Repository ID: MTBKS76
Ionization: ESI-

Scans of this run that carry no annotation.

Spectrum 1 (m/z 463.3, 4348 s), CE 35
{209.0, 10}  {404.8, 11}  {445.2, 54}  {446.3, 25}  {447.2, 100}  {448.2, 35}
{449.3, 11}

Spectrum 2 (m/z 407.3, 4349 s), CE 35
{389.2, 100}  {390.2, 39}

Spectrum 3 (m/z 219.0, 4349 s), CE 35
{160.9, 100}  {161.9, 6}

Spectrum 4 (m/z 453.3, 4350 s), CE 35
{407.2, 100}  {408.2, 14}  {434.9, 7}

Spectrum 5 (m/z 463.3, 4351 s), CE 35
{208.9, 13}  {404.8, 12}  {445.2, 57}  {446.3, 26}  {447.2, 100}  {448.2, 41}
{449.3, 10}  {463.3, 5}

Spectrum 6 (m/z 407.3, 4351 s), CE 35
{389.3, 100}  {390.2, 42}

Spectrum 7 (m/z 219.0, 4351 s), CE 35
{160.9, 100}  {162.0, 6}

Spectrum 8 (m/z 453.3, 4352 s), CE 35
{407.2, 100}  {408.2, 17}  {434.9, 7}

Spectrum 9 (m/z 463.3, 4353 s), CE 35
{209.0, 14}  {404.9, 10}  {445.2, 52}  {446.4, 28}  {447.2, 100}  {448.2, 35}
{449.3, 10}  {463.4, 5}

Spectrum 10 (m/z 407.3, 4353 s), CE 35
{389.2, 100}  {390.2, 40}

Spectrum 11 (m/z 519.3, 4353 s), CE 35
{265.0, 17}  {474.2, 7}  {475.2, 37}  {476.2, 15}  {477.3, 7}  {501.3, 100}
{502.3, 43}  {503.3, 63}  {504.3, 18}  {505.4, 10}  {519.3, 13}

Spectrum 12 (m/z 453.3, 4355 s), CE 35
{407.2, 100}  {408.2, 17}  {434.9, 6}

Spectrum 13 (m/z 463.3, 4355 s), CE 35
{208.9, 11}  {404.8, 13}  {445.2, 52}  {446.2, 21}  {447.2, 100}  {448.2, 40}
{449.2, 10}  {463.3, 6}

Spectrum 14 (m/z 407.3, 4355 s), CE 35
{389.2, 100}  {390.2, 41}

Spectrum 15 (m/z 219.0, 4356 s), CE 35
{160.9, 100}  {162.0, 6}

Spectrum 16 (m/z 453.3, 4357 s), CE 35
{407.2, 100}  {408.3, 17}  {434.9, 6}

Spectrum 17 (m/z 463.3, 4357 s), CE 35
{209.0, 12}  {404.8, 12}  {445.2, 47}  {446.2, 19}  {447.2, 100}  {448.2, 36}
{449.2, 11}

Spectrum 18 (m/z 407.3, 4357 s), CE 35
{389.3, 100}  {390.2, 40}

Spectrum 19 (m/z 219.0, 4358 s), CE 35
{160.9, 100}  {161.8, 5}

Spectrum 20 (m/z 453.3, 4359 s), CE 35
{407.3, 100}  {408.2, 14}  {434.9, 7}

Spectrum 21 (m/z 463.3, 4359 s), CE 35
{208.9, 13}  {404.8, 12}  {445.2, 47}  {446.2, 19}  {447.2, 100}  {448.2, 31}
{449.3, 11}  {463.4, 4}

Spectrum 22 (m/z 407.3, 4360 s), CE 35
{389.3, 100}  {390.3, 40}

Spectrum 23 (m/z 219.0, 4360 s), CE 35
{160.9, 100}  {162.0, 8}  {174.9, 5}

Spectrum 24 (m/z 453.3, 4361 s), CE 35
{407.2, 100}  {408.2, 16}  {434.9, 7}

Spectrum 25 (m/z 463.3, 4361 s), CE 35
{208.9, 10}  {404.8, 11}  {445.2, 47}  {446.2, 20}  {447.3, 100}  {448.3, 30}
{449.3, 11}  {463.2, 4}

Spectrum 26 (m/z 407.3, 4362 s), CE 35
{389.3, 100}  {390.3, 41}

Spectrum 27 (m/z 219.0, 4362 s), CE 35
{160.8, 100}  {161.8, 6}

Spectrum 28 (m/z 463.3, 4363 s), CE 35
{209.0, 10}  {404.8, 13}  {445.3, 51}  {446.3, 21}  {447.2, 100}  {448.3, 38}
{449.2, 13}

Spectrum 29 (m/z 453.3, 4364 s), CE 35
{407.2, 100}  {408.2, 16}  {434.9, 7}

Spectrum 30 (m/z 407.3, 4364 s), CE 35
{389.2, 100}  {390.2, 39}

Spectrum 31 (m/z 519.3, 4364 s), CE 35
{265.0, 16}  {266.1, 4}  {474.2, 5}  {475.2, 39}  {476.2, 10}  {477.3, 9}
{501.3, 100}  {502.3, 43}  {503.4, 59}  {504.3, 17}  {505.5, 9}  {517.4, 5}
{519.2, 11}

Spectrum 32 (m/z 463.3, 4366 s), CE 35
{208.9, 13}  {404.9, 12}  {445.2, 50}  {446.4, 28}  {447.3, 100}  {448.3, 37}
{449.2, 12}

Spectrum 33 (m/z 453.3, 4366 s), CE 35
{407.2, 100}  {408.2, 16}  {434.8, 7}

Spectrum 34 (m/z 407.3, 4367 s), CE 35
{389.3, 100}  {390.2, 40}

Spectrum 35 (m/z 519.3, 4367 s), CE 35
{265.0, 16}  {266.0, 4}  {474.2, 6}  {475.2, 36}  {476.2, 13}  {477.2, 8}
{501.3, 100}  {502.3, 38}  {503.3, 57}  {504.3, 17}  {505.3, 8}  {517.4, 6}
{519.4, 10}

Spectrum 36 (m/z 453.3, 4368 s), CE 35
{407.1, 100}  {408.2, 16}  {434.9, 6}

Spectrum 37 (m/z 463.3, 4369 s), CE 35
{208.9, 15}  {404.8, 16}  {445.3, 62}  {446.5, 33}  {447.2, 100}  {448.2, 42}
{449.2, 11}  {463.2, 4}

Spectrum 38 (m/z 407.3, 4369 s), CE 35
{389.2, 100}  {390.2, 39}

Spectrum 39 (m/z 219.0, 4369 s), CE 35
{160.9, 100}  {162.0, 6}

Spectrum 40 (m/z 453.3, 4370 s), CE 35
{407.2, 100}  {408.2, 15}  {434.9, 7}

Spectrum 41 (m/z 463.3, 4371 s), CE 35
{208.9, 13}  {404.9, 11}  {445.2, 50}  {446.2, 19}  {447.3, 100}  {448.2, 38}
{449.2, 12}  {463.3, 4}

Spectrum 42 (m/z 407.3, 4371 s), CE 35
{389.2, 100}  {390.3, 39}

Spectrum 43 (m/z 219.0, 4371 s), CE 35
{160.9, 100}  {161.9, 6}

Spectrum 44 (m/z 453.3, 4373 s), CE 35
{407.2, 100}  {408.2, 15}  {435.0, 7}

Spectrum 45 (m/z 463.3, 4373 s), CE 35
{209.0, 12}  {404.8, 12}  {445.2, 49}  {446.3, 20}  {447.2, 100}  {448.2, 37}
{449.2, 7}

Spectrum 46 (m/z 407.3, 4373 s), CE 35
{389.3, 100}  {390.3, 41}

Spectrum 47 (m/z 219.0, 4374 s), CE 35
{160.9, 100}  {161.8, 7}

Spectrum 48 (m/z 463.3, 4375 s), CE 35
{208.9, 13}  {404.8, 13}  {445.2, 50}  {446.2, 19}  {447.2, 100}  {448.3, 39}
{449.4, 9}

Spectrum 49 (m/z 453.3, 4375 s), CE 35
{407.2, 100}  {408.2, 15}  {434.9, 6}

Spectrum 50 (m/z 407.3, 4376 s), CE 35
{389.3, 100}  {390.3, 38}

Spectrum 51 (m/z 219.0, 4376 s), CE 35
{160.8, 100}  {161.9, 5}

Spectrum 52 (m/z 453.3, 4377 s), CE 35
{407.2, 100}  {408.2, 16}  {434.9, 7}

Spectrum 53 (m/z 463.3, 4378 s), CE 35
{209.0, 16}  {404.9, 16}  {445.2, 63}  {446.5, 35}  {447.2, 100}  {448.2, 43}
{449.2, 11}  {463.2, 6}

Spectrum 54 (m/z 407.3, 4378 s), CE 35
{389.3, 100}  {390.2, 42}

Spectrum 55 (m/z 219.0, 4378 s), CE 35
{160.9, 100}  {161.9, 7}

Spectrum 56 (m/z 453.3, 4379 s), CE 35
{407.2, 100}  {408.2, 15}  {434.9, 7}

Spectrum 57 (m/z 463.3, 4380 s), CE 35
{208.9, 12}  {405.0, 13}  {445.2, 50}  {446.3, 29}  {447.2, 100}  {448.2, 35}
{449.3, 9}  {461.3, 4}

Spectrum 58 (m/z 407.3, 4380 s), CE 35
{389.2, 100}  {390.2, 38}

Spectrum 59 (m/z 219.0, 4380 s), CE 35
{160.9, 100}  {161.9, 7}

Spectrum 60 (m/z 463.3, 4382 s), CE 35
{209.0, 13}  {404.2, 4}  {404.8, 11}  {445.2, 54}  {446.2, 22}  {447.2, 100}
{448.2, 36}  {449.2, 13}
